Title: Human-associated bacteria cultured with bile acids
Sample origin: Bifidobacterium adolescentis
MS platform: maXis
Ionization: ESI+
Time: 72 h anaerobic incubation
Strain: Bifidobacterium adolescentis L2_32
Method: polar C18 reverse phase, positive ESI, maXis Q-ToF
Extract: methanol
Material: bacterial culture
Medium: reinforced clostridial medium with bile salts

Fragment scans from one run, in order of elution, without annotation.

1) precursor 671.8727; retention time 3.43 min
strong (>30%): 169.1338 197.1286 296.1965
medium (5-30%): 86.0955 110.0691 120.0811 170.1360 171.1452 201.0854 227.1049 229.1161 235.1482 244.1288 284.1815 297.1966 344.1839 346.6501 367.2691 395.2644 425.1531 449.2440 467.1978 474.4532 474.7429 475.2589 516.0112 592.5406 613.2087

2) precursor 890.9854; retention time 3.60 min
strong (>30%): 245.1163 360.1906
medium (5-30%): 80.9486 101.0723 110.0734 120.0810 129.1057 201.1270 266.1400 270.1075 344.1920 361.1993 391.2187 457.2633 459.2601 489.2493 496.3013 508.2378 580.8058 621.3114 638.3312 641.3027 674.6161 697.3215 719.4183 806.4752 812.1644 889.4207

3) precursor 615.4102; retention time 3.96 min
strong (>30%): 615.4108
medium (5-30%): 90.9773 142.0860 185.1642 189.1039 203.1520 226.1288 238.1110 241.1302 271.1689 281.1554 292.1132 331.1543 348.8722 379.2373 386.8581 399.9070 423.2197 454.9680 477.9763 513.1738 529.6135 579.4023 581.2670 597.3998 598.4113 599.4252 613.2649

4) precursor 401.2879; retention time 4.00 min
strong (>30%): 401.2882
medium (5-30%): 80.9483 90.9473 95.9917 96.0446 108.0396 115.9624 118.9700 187.1402 188.9232 204.8873 240.9817 268.8913 277.9029 278.9235 281.0093 292.9064 294.9126 312.8523 313.1660 371.9671 386.1809 399.3410
weak (<5%): 310.0264 355.1981

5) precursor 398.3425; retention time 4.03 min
strong (>30%): 398.3415
medium (5-30%): 174.0845 219.1922 255.0891
weak (<5%): 115.9629 133.9724 157.0827 174.0550 176.0819 212.1038 226.0063 244.1501 264.9211 272.0431 278.9903 301.1142 334.9431 353.8860 353.9531 354.9701 355.2050 382.2704 396.3124

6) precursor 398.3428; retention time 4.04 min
strong (>30%): 398.3437
medium (5-30%): 115.9587 162.9988
weak (<5%): 80.9482 133.9654 136.9516 143.0447 164.0930 164.9196 171.1212 174.0935 190.9462 215.0481 230.9846 244.9169 247.9086 258.1094 267.1056 278.9613 287.1374 296.9585 303.1332 309.9494 325.9527 339.2294 343.1476 354.8796 393.7845

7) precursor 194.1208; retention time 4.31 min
strong (>30%): 107.0494 135.0440
medium (5-30%): 79.0514 98.0613 99.0996 136.0488 162.0272 167.9686 170.9119
weak (<5%): 78.0408 82.0519 91.0567 95.0489 105.9904 132.9326 132.9752 136.9306 137.1262 141.1405 145.0737 149.9069 150.0811 158.9588 179.0731 187.0255

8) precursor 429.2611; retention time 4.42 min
strong (>30%): 429.2577
medium (5-30%): 163.1129 167.1449 211.1533 223.1455 246.9308 247.0911 278.8317 280.8595 306.9482 335.2291 378.0462 389.0451 389.2144
weak (<5%): 80.9470 90.9809 161.1270 227.1463 306.8445 342.0545 368.9896

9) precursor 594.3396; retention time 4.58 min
strong (>30%): 594.3358
medium (5-30%): 84.0442 89.0598 169.0993 169.1326 193.0015 200.9507 203.0519 209.0849 320.1438 321.9628 327.0747 344.8930 352.3973 353.0241 410.1357 413.0531 427.2963 428.9246 437.8723 475.1410 485.2909 489.2529 491.0436 554.8928 573.2761 576.3221 577.3326

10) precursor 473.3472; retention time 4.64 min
strong (>30%): 90.9798 142.9648 162.0867 201.0694 209.0756 222.8814 241.1956 256.9632 288.9069 289.1153 290.1053 292.8992 299.1244 301.0804 319.2453 323.9918 324.1397 324.8921 330.9635 343.2269 359.0725 361.0854 367.1096 367.8336 385.0866 422.0996
medium (5-30%): 306.0960 372.9405

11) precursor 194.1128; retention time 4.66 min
strong (>30%): 135.0445
medium (5-30%): 79.0552 80.9920 91.0573 98.0633 107.0493 108.0512 135.1210 136.0474 154.0671 161.0935
weak (<5%): 77.0365 109.9577 110.1066 118.9483 123.0434 180.9355

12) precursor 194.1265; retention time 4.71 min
strong (>30%): 107.0508 135.0439
medium (5-30%): 82.0650 105.0456 108.0570 116.9365 116.9872 124.9880 128.0202 137.0474 164.0683
weak (<5%): 108.9765 156.9790
